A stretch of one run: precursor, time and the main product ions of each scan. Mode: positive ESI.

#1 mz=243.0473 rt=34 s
very strong [>70%]	201.052 / 229.086
strong [30-70%]	131.051 / 161.064 / 184.059 / 189.055 / 192.947 / 197.101 / 205.037 / 212.055 / 212.087 / 214.056 / 241.153
medium [10-30%]	95.014 / 115.053 / 160.961 / 165.064 / 166.076 / 185.059 / 208.059 / 213.054 / 224.101

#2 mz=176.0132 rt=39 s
very strong [>70%]	157.999
strong [30-70%]	108.998 / 113.055 / 136.074 / 153.050 / 156.963 / 158.958 / 164.986
medium [10-30%]	106.989 / 115.050 / 122.066 / 134.944 / 146.954 / 159.963 / 160.083 / 170.966

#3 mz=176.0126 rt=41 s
very strong [>70%]	160.073 / 176.012
strong [30-70%]	84.957 / 85.032 / 124.998 / 129.977 / 139.007 / 142.956 / 150.020 / 158.002 / 159.001 / 172.971
medium [10-30%]	88.954 / 106.994 / 115.038 / 135.988 / 136.955 / 140.959 / 152.950 / 157.980 / 159.113 / 161.009

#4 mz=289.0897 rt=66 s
very strong [>70%]	289.087
strong [30-70%]	229.084
medium [10-30%]	81.035 / 175.036 / 201.953 / 251.073 / 268.893 / 287.106
weak [<10%]	162.022 / 171.957 / 188.936 / 207.047 / 209.950 / 223.116 / 244.911 / 249.028 / 256.007 / 257.056 / 270.999 / 277.713 / 280.050 / 282.914

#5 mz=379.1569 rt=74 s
very strong [>70%]	379.159
medium [10-30%]	220.121
weak [<10%]	132.107 / 147.041 / 158.971 / 169.024 / 169.120 / 202.108 / 216.041 / 217.114 / 220.996 / 233.025 / 233.149 / 285.041 / 293.002 / 305.912 / 313.138 / 328.044 / 333.138 / 337.120 / 338.927 / 350.020

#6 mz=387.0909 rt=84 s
very strong [>70%]	177.054 / 387.086
strong [30-70%]	385.118
medium [10-30%]	101.059 / 105.036 / 167.065 / 176.031 / 178.061 / 186.098 / 209.080 / 225.123 / 229.087 / 237.039 / 247.029 / 257.937 / 267.995 / 288.042 / 313.011 / 323.138 / 347.011 / 356.075 / 385.046

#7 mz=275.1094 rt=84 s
very strong [>70%]	275.110
medium [10-30%]	172.097 / 234.945 / 237.025
weak [<10%]	92.056 / 127.052 / 130.049 / 141.037 / 142.053 / 144.100 / 150.047 / 153.129 / 173.105 / 177.056 / 188.045 / 195.067 / 206.022 / 217.021 / 217.107 / 229.084 / 252.026 / 257.960

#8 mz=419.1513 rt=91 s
very strong [>70%]	419.149
strong [30-70%]	177.053
medium [10-30%]	107.048 / 145.030 / 145.045 / 171.065 / 209.080 / 221.125 / 375.108 / 417.134
weak [<10%]	105.018 / 141.089 / 151.968 / 155.030 / 175.045 / 227.055 / 227.091 / 239.127 / 285.108 / 287.116 / 297.103 / 332.135

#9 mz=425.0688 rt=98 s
very strong [>70%]	425.068
medium [10-30%]	423.160
weak [<10%]	105.035 / 177.053 / 181.088 / 188.070 / 194.049 / 228.041 / 244.090 / 262.111 / 268.079 / 271.041 / 282.105 / 283.082 / 297.040 / 332.243 / 334.053 / 336.073 / 381.074 / 382.980 / 398.981 / 407.050

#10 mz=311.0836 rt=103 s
very strong [>70%]	279.064
strong [30-70%]	193.049
medium [10-30%]	105.034 / 237.031 / 285.026
weak [<10%]	129.053 / 150.023 / 183.067 / 185.007 / 189.007 / 194.045 / 197.060 / 201.010 / 203.026 / 221.034 / 270.060 / 280.065 / 286.068 / 287.097 / 288.072 / 309.024

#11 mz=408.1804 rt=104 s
very strong [>70%]	162.022 / 259.111 / 406.164 / 408.175
strong [30-70%]	177.056 / 233.030 / 279.135
medium [10-30%]	130.052 / 145.046 / 149.060 / 156.085 / 157.067 / 159.083 / 164.020 / 176.110 / 179.044 / 199.033 / 260.102 / 261.105 / 262.111 / 331.133 / 333.165

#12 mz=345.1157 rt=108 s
very strong [>70%]	345.121
medium [10-30%]	81.031 / 85.026 / 158.997 / 163.074 / 163.113 / 243.175 / 312.082 / 343.170
weak [<10%]	123.077 / 153.103 / 157.094 / 164.017 / 186.074 / 196.012 / 205.062 / 224.101 / 247.168 / 259.074 / 260.773 / 274.128 / 282.022

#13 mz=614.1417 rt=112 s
very strong [>70%]	599.137 / 614.137
strong [30-70%]	337.069 / 411.043 / 595.167
medium [10-30%]	223.136 / 355.076 / 379.085 / 421.088 / 429.046 / 439.098 / 457.105 / 458.129 / 459.058 / 461.080 / 471.061 / 479.100 / 527.114 / 531.082 / 577.148 / 581.127 / 600.138

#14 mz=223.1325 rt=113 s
very strong [>70%]	167.069
strong [30-70%]	149.061 / 159.118 / 205.121 / 223.130
medium [10-30%]	81.069 / 85.027 / 97.064 / 107.085 / 109.101 / 119.087 / 121.068 / 121.102 / 123.046 / 123.117 / 145.100 / 147.076 / 161.136 / 163.076 / 170.062 / 184.970 / 187.110

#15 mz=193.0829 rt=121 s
very strong [>70%]	193.081
medium [10-30%]	119.056 / 146.113 / 157.989 / 167.023 / 174.017
weak [<10%]	89.059 / 124.035 / 135.047 / 138.998 / 144.138 / 146.039 / 160.033 / 162.093 / 166.090 / 170.044 / 170.936 / 176.018 / 179.044 / 184.062 / 184.993 / 185.060

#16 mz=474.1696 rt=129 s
very strong [>70%]	185.098 / 430.178
strong [30-70%]	127.031 / 474.169
medium [10-30%]	126.025 / 170.075 / 186.103 / 187.112 / 203.069 / 207.139 / 225.151 / 230.096 / 243.101 / 430.123 / 431.179
weak [<10%]	177.056 / 204.072 / 215.063 / 246.087 / 291.062 / 428.099 / 430.082

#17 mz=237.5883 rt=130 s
very strong [>70%]	203.068
strong [30-70%]	91.053 / 175.038 / 216.043 / 219.021 / 230.094 / 231.098
medium [10-30%]	127.027 / 131.004 / 144.059 / 158.997 / 163.048 / 173.011 / 183.081 / 186.103 / 190.968 / 191.016 / 202.981 / 204.074 / 207.059 / 214.096 / 225.021

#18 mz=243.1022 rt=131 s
very strong [>70%]	243.099
medium [10-30%]	91.052 / 93.033 / 131.049 / 155.009 / 158.056 / 166.061 / 166.082 / 175.082 / 180.061 / 181.073 / 183.081 / 188.987 / 189.057 / 191.020 / 203.074 / 211.046 / 211.073 / 229.090 / 230.008
weak [<10%]	219.072 / 229.037

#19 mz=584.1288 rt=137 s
very strong [>70%]	584.129
strong [30-70%]	313.068 / 387.038 / 405.048 / 433.118 / 437.086 / 455.096 / 565.154
medium [10-30%]	283.059 / 313.110 / 314.073 / 335.055 / 345.033 / 351.019 / 357.034 / 369.030 / 377.052 / 417.048 / 489.067 / 490.072 / 518.112 / 519.115

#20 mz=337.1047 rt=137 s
very strong [>70%]	337.105
medium [10-30%]	207.073
weak [<10%]	83.087 / 122.086 / 129.101 / 173.043 / 175.088 / 195.074 / 215.026 / 221.112 / 227.011 / 229.084 / 229.143 / 230.091 / 246.065 / 248.123 / 273.000 / 299.199 / 312.078 / 312.931 / 316.100 / 317.054

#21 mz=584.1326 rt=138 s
very strong [>70%]	313.071 / 387.040 / 584.131
strong [30-70%]	85.030 / 207.067 / 337.103 / 405.050 / 415.102 / 433.109 / 455.098 / 489.069 / 581.185
medium [10-30%]	175.030 / 247.036 / 284.063 / 309.074 / 369.136 / 391.025 / 399.047 / 436.078 / 437.099 / 537.097

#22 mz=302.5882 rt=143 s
very strong [>70%]	290.088
strong [30-70%]	85.023 / 95.039 / 98.974 / 105.024 / 140.987 / 170.031 / 170.998 / 173.029 / 175.036 / 192.021 / 200.998 / 219.020 / 222.003 / 224.116 / 225.081 / 260.952 / 278.066 / 281.057 / 281.089 / 282.007 / 285.077

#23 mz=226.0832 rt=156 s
very strong [>70%]	205.043 / 226.080
strong [30-70%]	184.969
medium [10-30%]	105.074 / 120.934 / 131.052 / 149.059 / 149.140 / 157.031 / 158.999 / 166.126 / 171.051 / 175.035 / 179.041 / 181.084 / 187.048 / 188.035 / 204.936 / 206.048 / 207.983 / 219.021
weak [<10%]	135.005

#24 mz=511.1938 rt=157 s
very strong [>70%]	511.200
medium [10-30%]	161.134 / 281.077
weak [<10%]	133.048 / 147.046 / 153.084 / 195.034 / 207.026 / 211.066 / 217.010 / 218.087 / 227.074 / 231.056 / 285.135 / 296.110 / 299.105 / 305.074 / 327.152 / 329.113 / 415.177 / 416.120 / 449.180

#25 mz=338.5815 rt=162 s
very strong [>70%]	271.058
strong [30-70%]	318.075
medium [10-30%]	79.054 / 155.070 / 158.992 / 167.015 / 177.007 / 201.090 / 204.111 / 224.086 / 244.110 / 251.058 / 272.063 / 276.998 / 285.058 / 286.937 / 297.047 / 298.110 / 309.078 / 317.066 / 327.078 / 329.082

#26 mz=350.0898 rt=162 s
very strong [>70%]	271.059
strong [30-70%]	318.070 / 327.075
medium [10-30%]	272.060
weak [<10%]	85.030 / 98.979 / 124.991 / 128.984 / 153.020 / 177.003 / 185.015 / 207.062 / 215.979 / 219.018 / 233.215 / 237.026 / 248.140 / 273.030 / 291.036 / 319.065 / 329.061 / 345.022

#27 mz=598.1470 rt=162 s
very strong [>70%]	337.104
strong [30-70%]	271.058 / 272.060
medium [10-30%]	129.056 / 151.046 / 279.081 / 303.085 / 332.283 / 338.108 / 386.997 / 433.111 / 434.126 / 579.177 / 595.197
weak [<10%]	147.120 / 207.068 / 234.113 / 274.818 / 293.041 / 329.156 / 331.101 / 363.034

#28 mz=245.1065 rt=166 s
very strong [>70%]	189.054
strong [30-70%]	83.049 / 131.047
medium [10-30%]	105.068 / 116.059 / 149.104 / 151.070 / 155.067 / 179.936 / 180.879 / 184.052 / 187.042 / 188.039 / 200.080 / 205.085 / 213.093 / 222.007 / 225.020 / 232.094

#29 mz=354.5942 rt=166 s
very strong [>70%]	325.075 / 343.087
strong [30-70%]	153.019 / 177.055 / 303.085 / 334.082
medium [10-30%]	98.978 / 110.979 / 161.011 / 192.012 / 219.018 / 237.029 / 245.195 / 261.050 / 301.078 / 325.020 / 326.080 / 333.061
weak [<10%]	111.045 / 241.034 / 260.059 / 275.022

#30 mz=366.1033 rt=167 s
very strong [>70%]	325.077 / 343.086
strong [30-70%]	303.086 / 334.081
medium [10-30%]	153.018 / 177.054 / 237.028
weak [<10%]	85.027 / 143.002 / 179.033 / 185.011 / 201.005 / 207.065 / 219.019 / 221.036 / 261.051 / 301.072 / 304.090 / 344.085 / 359.043

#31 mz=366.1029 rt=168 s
very strong [>70%]	343.086
strong [30-70%]	207.065 / 303.086 / 325.076 / 334.082
medium [10-30%]	153.018 / 175.039 / 177.054 / 237.028
weak [<10%]	85.029 / 147.045 / 201.008 / 203.021 / 219.017 / 252.049 / 301.070 / 304.090 / 335.084 / 344.022 / 344.087 / 351.108 / 359.047

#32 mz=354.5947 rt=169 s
very strong [>70%]	303.084 / 334.082 / 343.086
strong [30-70%]	153.017 / 177.055 / 325.074
medium [10-30%]	101.058 / 167.068 / 175.037 / 185.008 / 201.057 / 207.000 / 237.030 / 241.040 / 265.081 / 278.960 / 288.071 / 325.111 / 343.012 / 343.035 / 349.056 / 350.082

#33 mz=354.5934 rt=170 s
very strong [>70%]	301.071
medium [10-30%]	124.981 / 177.050 / 192.041 / 197.196 / 202.029 / 203.021 / 212.008 / 225.095 / 257.055 / 302.070 / 303.079 / 309.126 / 313.995 / 333.072 / 343.088
weak [<10%]	136.068 / 153.023 / 167.069 / 236.973 / 273.027 / 324.068

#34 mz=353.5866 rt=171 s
very strong [>70%]	301.072
strong [30-70%]	302.071
medium [10-30%]	82.036 / 219.017 / 243.094 / 258.053 / 286.046
weak [<10%]	85.027 / 176.040 / 179.019 / 201.031 / 201.054 / 235.066 / 237.029 / 249.119 / 263.079 / 265.095 / 267.094 / 287.063 / 333.096 / 335.865 / 343.033

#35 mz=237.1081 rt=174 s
very strong [>70%]	237.109
medium [10-30%]	95.085 / 147.041 / 157.025 / 169.933 / 202.850 / 205.001 / 207.012 / 225.025 / 231.091
weak [<10%]	123.038 / 128.948 / 137.058 / 149.099 / 174.982 / 179.062 / 190.049 / 195.098 / 201.000 / 226.981 / 234.948

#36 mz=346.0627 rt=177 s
very strong [>70%]	346.061
medium [10-30%]	94.074 / 98.975 / 125.055 / 128.921 / 133.051 / 139.929 / 158.062 / 177.056 / 194.989 / 201.001 / 205.120 / 223.121 / 235.035 / 241.151 / 301.074 / 303.040 / 303.151 / 319.064 / 324.076 / 332.057 / 333.064

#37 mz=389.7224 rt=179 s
very strong [>70%]	389.722
strong [30-70%]	375.719
medium [10-30%]	149.025 / 159.090 / 207.063 / 212.138 / 249.125 / 254.163 / 271.055 / 287.052 / 298.189 / 305.117 / 305.684 / 324.332 / 327.656 / 351.207 / 354.199 / 355.206 / 359.721 / 367.100 / 371.037 / 376.238

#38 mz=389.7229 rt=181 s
very strong [>70%]	389.724
strong [30-70%]	229.085
medium [10-30%]	145.069 / 197.064 / 207.062 / 207.105 / 231.027 / 239.080 / 262.070 / 266.054 / 297.679 / 300.892 / 301.139 / 306.363 / 342.186 / 354.218 / 355.201 / 367.069 / 368.032 / 369.075 / 375.698
weak [<10%]	115.040

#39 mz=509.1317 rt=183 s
very strong [>70%]	207.064 / 494.180 / 509.133
strong [30-70%]	175.041
medium [10-30%]	119.048 / 159.115 / 187.080 / 191.077 / 215.103 / 251.072 / 252.085 / 291.126 / 299.081 / 305.157 / 355.077 / 378.064 / 395.054 / 411.213 / 417.191 / 427.214 / 451.177 / 495.192

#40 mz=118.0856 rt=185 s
very strong [>70%]	118.087
weak [<10%]	115.499

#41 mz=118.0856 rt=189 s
very strong [>70%]	118.085
medium [10-30%]	117.073 / 118.129
weak [<10%]	117.091

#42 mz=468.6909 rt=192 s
very strong [>70%]	468.690
medium [10-30%]	130.062 / 271.047 / 289.058 / 304.084 / 466.141
weak [<10%]	123.117 / 127.040 / 133.029 / 149.066 / 201.057 / 202.047 / 231.098 / 251.009 / 255.076 / 270.900 / 271.031 / 305.080 / 315.126 / 338.133 / 371.659 / 454.692

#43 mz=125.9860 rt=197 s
very strong [>70%]	84.959
medium [10-30%]	102.969
weak [<10%]	102.954 / 111.997 / 120.979 / 125.985

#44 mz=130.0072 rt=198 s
very strong [>70%]	130.007
strong [30-70%]	78.997 / 97.007 / 125.004 / 127.010 / 128.013

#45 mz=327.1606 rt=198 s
very strong [>70%]	239.065 / 271.094
strong [30-70%]	97.026 / 133.063 / 165.051 / 173.018 / 176.051 / 202.956 / 209.070 / 211.080 / 228.103 / 238.072 / 240.075 / 241.079 / 249.260 / 251.068 / 253.088 / 263.903 / 273.063 / 285.138 / 297.119 / 299.010

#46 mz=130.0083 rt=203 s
very strong [>70%]	78.998 / 97.007
strong [30-70%]	88.948 / 106.978 / 120.023 / 122.020 / 125.003 / 127.009
medium [10-30%]	124.025

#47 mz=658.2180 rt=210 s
very strong [>70%]	635.202
strong [30-70%]	485.180 / 589.198
medium [10-30%]	259.103 / 337.104 / 371.152 / 389.163 / 415.156 / 441.199 / 449.162 / 467.174 / 590.197 / 607.199 / 617.202 / 636.209
weak [<10%]	147.045 / 209.128 / 263.021 / 281.099 / 285.116 / 483.172 / 486.192

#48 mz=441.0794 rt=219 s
very strong [>70%]	441.074
strong [30-70%]	315.133
medium [10-30%]	137.023 / 145.031 / 149.023 / 177.041 / 177.061 / 182.072 / 195.047 / 204.034 / 207.054 / 269.128 / 275.757 / 319.049 / 348.157 / 359.272 / 375.181 / 393.164 / 409.890 / 411.105 / 422.315 / 438.341

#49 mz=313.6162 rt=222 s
very strong [>70%]	145.103 / 149.059 / 238.106 / 271.101
strong [30-70%]	133.103 / 135.998 / 148.996 / 150.052 / 158.106 / 163.040 / 171.123 / 180.020 / 185.095 / 187.146 / 198.100 / 208.130 / 229.078 / 231.081 / 248.722 / 263.091 / 271.128 / 284.123

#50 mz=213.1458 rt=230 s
very strong [>70%]	213.146
medium [10-30%]	143.995
weak [<10%]	84.963 / 102.971 / 125.988 / 142.983 / 143.087 / 148.978 / 151.017 / 153.089 / 161.990 / 162.011 / 163.013 / 170.040 / 180.025 / 185.023 / 187.109 / 193.060 / 203.018

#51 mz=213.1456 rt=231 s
very strong [>70%]	213.144
medium [10-30%]	113.095 / 125.983 / 133.980 / 161.033 / 161.960 / 162.008 / 169.936 / 179.074 / 184.053 / 203.025
weak [<10%]	109.103 / 140.979 / 167.001 / 174.958 / 174.988 / 175.049 / 177.100 / 195.122 / 201.920 / 210.067

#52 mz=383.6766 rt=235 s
very strong [>70%]	383.677
medium [10-30%]	374.672
weak [<10%]	177.101 / 179.120 / 208.078 / 241.109 / 254.133 / 266.123 / 270.102 / 298.139 / 313.139 / 318.149 / 333.762 / 340.664 / 354.672 / 361.177 / 368.676 / 369.158 / 369.674 / 375.176 / 375.673 / 381.212

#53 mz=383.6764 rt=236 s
very strong [>70%]	383.676
medium [10-30%]	374.669
weak [<10%]	130.068 / 158.051 / 215.067 / 223.108 / 243.097 / 253.122 / 259.020 / 271.050 / 283.099 / 286.852 / 288.098 / 309.091 / 313.104 / 331.218 / 363.296 / 364.112 / 368.665 / 369.171 / 370.162 / 375.167

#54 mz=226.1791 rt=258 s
very strong [>70%]	184.969
strong [30-70%]	175.038 / 226.182
medium [10-30%]	105.033 / 131.090 / 137.096 / 146.963 / 156.971 / 163.139 / 168.998 / 173.132 / 174.128 / 183.045 / 187.042 / 196.034 / 198.176 / 201.056 / 202.136 / 204.968 / 211.075 / 213.055 / 220.095

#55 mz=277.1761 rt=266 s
very strong [>70%]	234.953
strong [30-70%]	189.054
medium [10-30%]	164.087 / 169.935 / 171.075 / 184.076 / 188.969 / 190.054 / 198.928 / 216.941 / 227.089 / 229.996 / 235.951 / 252.961 / 257.971 / 261.114 / 271.929 / 273.076 / 277.176
weak [<10%]	206.974 / 253.011 / 259.971

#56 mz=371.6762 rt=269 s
very strong [>70%]	371.674
medium [10-30%]	335.670
weak [<10%]	121.067 / 161.092 / 228.048 / 232.100 / 235.107 / 262.131 / 270.899 / 271.043 / 275.930 / 281.165 / 285.050 / 287.112 / 314.152 / 317.944 / 319.156 / 326.662 / 328.872 / 340.659 / 341.163 / 354.897

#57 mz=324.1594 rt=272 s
very strong [>70%]	105.032
strong [30-70%]	324.155
medium [10-30%]	134.045 / 157.022 / 168.050 / 193.049 / 209.945 / 210.960 / 211.105 / 215.071 / 220.029 / 225.083 / 229.071 / 235.013 / 261.136 / 267.101 / 269.918 / 281.070 / 283.092 / 299.085 / 308.345 / 322.192

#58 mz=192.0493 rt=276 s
very strong [>70%]	169.035
strong [30-70%]	160.029 / 178.039 / 179.037 / 187.043 / 190.054
medium [10-30%]	89.058 / 108.933 / 110.007 / 111.010 / 125.000 / 128.058 / 135.034 / 147.034 / 147.997 / 156.052 / 164.041 / 178.019 / 180.958 / 185.053 / 187.169
weak [<10%]	180.812

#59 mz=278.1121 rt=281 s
very strong [>70%]	166.052 / 278.114
strong [30-70%]	113.059
medium [10-30%]	114.065 / 114.900 / 121.030 / 133.027 / 145.124 / 148.038 / 150.931 / 172.192 / 188.965 / 196.113 / 213.920 / 215.962 / 219.083 / 220.138 / 230.000 / 232.011 / 236.950 / 260.959 / 271.958

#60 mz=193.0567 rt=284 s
very strong [>70%]	179.048
strong [30-70%]	170.040
medium [10-30%]	128.062 / 155.087 / 161.036 / 182.072 / 184.041 / 188.996
weak [<10%]	98.975 / 131.052 / 132.952 / 135.038 / 141.072 / 149.126 / 157.059 / 160.914 / 165.071 / 183.081

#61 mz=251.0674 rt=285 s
very strong [>70%]	251.071
medium [10-30%]	171.048 / 221.943 / 229.080 / 236.864
weak [<10%]	133.107 / 139.996 / 152.956 / 172.956 / 179.023 / 193.207 / 194.906 / 200.022 / 203.941 / 215.944 / 219.082 / 234.948 / 240.952

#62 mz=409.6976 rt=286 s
very strong [>70%]	409.696
medium [10-30%]	152.000 / 295.135 / 306.082 / 314.854 / 330.664 / 337.675 / 340.888 / 345.304 / 351.891 / 356.140 / 360.948 / 365.154 / 367.136 / 369.119 / 370.880 / 374.152 / 387.714 / 388.058 / 390.128 / 393.142 / 404.086

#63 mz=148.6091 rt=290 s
very strong [>70%]	78.997 / 130.012 / 147.092
strong [30-70%]	92.047 / 102.009 / 105.034 / 120.085 / 123.097 / 127.078 / 131.062

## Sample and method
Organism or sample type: Citrus sinensis
MS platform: maXis 4G
Study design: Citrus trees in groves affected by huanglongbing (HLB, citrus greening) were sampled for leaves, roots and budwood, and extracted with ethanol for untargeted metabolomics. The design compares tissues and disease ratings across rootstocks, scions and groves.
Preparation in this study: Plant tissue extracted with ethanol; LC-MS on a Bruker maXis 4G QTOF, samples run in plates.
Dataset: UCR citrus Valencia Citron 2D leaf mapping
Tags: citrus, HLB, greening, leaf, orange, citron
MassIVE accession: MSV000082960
